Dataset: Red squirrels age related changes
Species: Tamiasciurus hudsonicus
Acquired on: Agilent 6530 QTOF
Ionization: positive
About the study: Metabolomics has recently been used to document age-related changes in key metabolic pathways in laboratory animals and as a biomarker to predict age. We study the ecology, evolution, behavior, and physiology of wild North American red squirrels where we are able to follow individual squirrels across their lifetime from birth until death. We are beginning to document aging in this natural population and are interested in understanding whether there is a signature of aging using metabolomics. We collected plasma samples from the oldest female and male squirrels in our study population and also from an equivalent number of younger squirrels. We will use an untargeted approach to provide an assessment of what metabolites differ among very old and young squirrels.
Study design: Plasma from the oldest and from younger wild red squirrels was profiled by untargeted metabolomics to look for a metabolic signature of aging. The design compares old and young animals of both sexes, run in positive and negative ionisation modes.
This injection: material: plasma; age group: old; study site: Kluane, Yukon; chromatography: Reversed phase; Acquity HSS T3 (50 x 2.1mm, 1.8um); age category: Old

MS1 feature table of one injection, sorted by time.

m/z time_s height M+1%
367.179 1020 3.2e3 -
405.226 1022 3.2e3 -
259.131 1024 3.5e3 23
301.217 1024 4.7e3 25
174.132 1024 3.7e3 -
237.148 1024 2.9e3 -
319.227 1025 6.2e3 -
267.158 1026 6.7e3 17
350.988 1026 3.3e3 -
348.990 1026 3.3e3 -
327.009 1026 2.9e3 -
225.147 1027 9.8e3 -
289.144 1027 3.1e3 -
149.004 1028 2.9e3 -
383.171 1028 3.4e3 -
257.172 1030 3.0e3 -
223.167 1030 1.3e4 13
201.185 1030 6.3e3 15
183.174 1030 3.4e3 -
211.134 1031 8.8e3 16
274.275 1031 8.5e3 24
155.072 1031 7.8e3 9
229.144 1031 6.9e3 16
345.170 1032 3.3e3 -
275.129 1032 2.9e3 -
259.098 1032 3.0e3 -
295.225 1033 5.9e3 17
584.356 1033 3.1e3 42
239.162 1033 2.9e3 18
249.149 1034 4.6e3 -
195.136 1034 3.1e3 -
276.200 1035 1.0e4 -
249.144 1036 4.1e3 -
207.137 1037 4.2e3 -
185.152 1037 3.1e3 -
508.268 1038 2.8e3 28
193.123 1038 3.3e3 -
143.995 1038 2.9e3 -
168.983 1038 2.9e3 -
349.201 1041 3.6e3 -
550.315 1041 9.6e3 -
227.163 1041 3.3e3 -
371.186 1041 3.2e3 -
335.190 1042 3.9e3 -
351.215 1042 3.6e3 29
213.150 1043 3.3e3 -
345.170 1044 1.2e4 24
291.160 1046 3.1e3 -
359.220 1047 1.8e4 24
319.226 1047 5.2e3 23
301.213 1047 1.3e4 27
311.187 1048 1.7e4 19
230.248 1048 7.3e3 18
223.167 1049 1.6e4 16
201.185 1049 6.1e3 18
183.175 1049 4.7e3 17
551.319 1049 3.2e3 -
279.193 1049 3.0e3 -
550.315 1052 1.0e4 -
234.590 1052 5.3e3 -
158.055 1052 1.3e4 23
279.056 1052 6.1e3 -
217.086 1052 5.0e3 13
193.124 1052 2.8e3 -
149.060 1053 1.1e4 17
326.045 1053 3.1e3 -
140.994 1053 2.8e3 -
211.168 1054 3.6e3 18
357.205 1054 3.1e3 -
405.226 1055 2.9e3 -
383.173 1055 2.8e3 22
249.150 1055 3.6e3 -
290.270 1056 1.2e4 20
274.274 1057 3.9e3 20
390.286 1058 3.9e3 -
295.161 1059 3.1e3 -
334.295 1060 3.5e3 -
182.985 1061 1.0e4 -
255.162 1061 3.2e3 -
251.163 1062 1.1e4 -
550.315 1063 7.6e3 32
172.170 1063 8.3e3 14
237.150 1063 3.0e3 -
186.985 1064 3.2e3 -
249.182 1065 5.1e3 23
281.173 1066 3.1e3 -
273.149 1068 7.0e3 -
449.216 1069 1.3e4 25
295.192 1070 8.2e3 20
225.093 1070 7.8e3 19
344.280 1070 6.0e3 -
96.962 1070 3.7e3 -
375.216 1070 2.8e3 30
317.201 1071 6.7e3 -
273.179 1071 5.1e3 -
357.204 1072 8.1e3 29
335.221 1072 4.1e3 26
230.248 1072 5.9e3 21
294.634 1076 9.1e3 31
572.296 1077 6.1e3 33
302.619 1077 2.9e3 -
373.203 1077 4.3e3 -
291.158 1078 1.2e4 17
405.256 1078 4.8e3 -
347.219 1078 2.9e3 31
269.176 1079 5.5e3 19
221.151 1079 4.2e3 23
529.314 1081 9.8e3 38
815.335 1082 1.7e4 14
815.084 1082 1.6e4 86
519.331 1082 8.2e3 30
479.337 1082 4.8e3 36
368.279 1082 3.3e3 -
140.989 1082 3.0e3 -
820.583 1082 3.0e3 95
814.836 1083 9.7e3 -
815.834 1083 8.1e3 -
409.258 1083 6.2e3 29
816.081 1083 4.8e3 -
820.832 1083 3.5e3 74
356.280 1083 1.9e4 25
368.281 1084 3.8e3 -
568.327 1084 3.4e3 40
209.154 1084 3.0e3 -
405.226 1085 3.3e3 39
572.296 1085 6.8e3 31
294.635 1086 8.3e3 -
280.188 1086 3.9e3 -
351.216 1087 4.6e3 23
231.136 1087 4.0e3 21
344.280 1087 3.8e3 -
267.160 1088 4.3e3 -
355.195 1089 2.8e3 28
333.206 1089 4.4e3 -
574.313 1089 3.7e3 31
129.982 1089 2.8e3 -
295.643 1090 4.8e3 -
309.204 1090 4.5e3 21
235.136 1090 3.9e3 -
357.205 1091 1.0e4 22
274.181 1092 7.0e3 -
317.211 1093 4.2e3 33
113.964 1093 3.9e3 -
128.988 1094 7.0e3 -
110.009 1094 4.7e3 -
225.147 1095 3.6e3 17
297.188 1095 3.4e3 -
271.134 1098 3.0e3 -
237.148 1099 7.9e3 13
167.013 1099 7.3e3 -
142.967 1099 4.7e3 -
155.143 1099 4.4e3 14
289.143 1099 1.1e4 18
149.060 1099 5.9e3 -
249.151 1100 2.9e3 -
239.162 1100 1.9e4 14
111.117 1100 4.1e3 -
199.169 1100 3.9e3 -
387.215 1101 4.4e3 28
301.217 1101 1.0e4 28
319.226 1102 3.5e3 -
123.004 1102 3.3e3 -
418.262 1102 3.0e3 -
519.331 1103 3.5e3 35
497.348 1103 3.2e3 -
207.137 1103 3.2e3 -
381.227 1105 7.6e3 -
249.156 1105 2.8e3 -
405.225 1107 3.2e3 -
309.206 1107 3.1e3 -
391.245 1107 2.8e3 33
550.314 1110 1.3e4 34
572.254 1110 4.1e3 -
570.219 1111 1.1e4 37
560.263 1111 1.1e4 36
517.302 1111 4.7e3 45
153.126 1111 3.0e3 -
273.113 1111 4.4e3 -
352.242 1111 4.0e3 -
533.326 1112 1.3e4 32
569.214 1112 7.1e3 -
237.149 1112 5.6e3 -
361.204 1112 4.0e3 -
516.300 1112 1.4e4 -
317.211 1112 9.4e3 24
277.146 1112 4.9e3 22
469.189 1112 3.6e3 33
477.297 1112 2.9e3 41
429.199 1112 2.8e3 -
285.104 1113 4.9e3 -
201.165 1113 2.9e3 -
335.222 1113 1.1e4 24
227.164 1113 4.8e3 -
249.148 1113 4.3e3 -
691.417 1113 3.4e3 47
585.233 1113 3.4e3 -
254.084 1113 3.3e3 -
201.163 1114 3.3e3 -
271.206 1114 2.9e3 25
793.414 1114 3.6e3 40
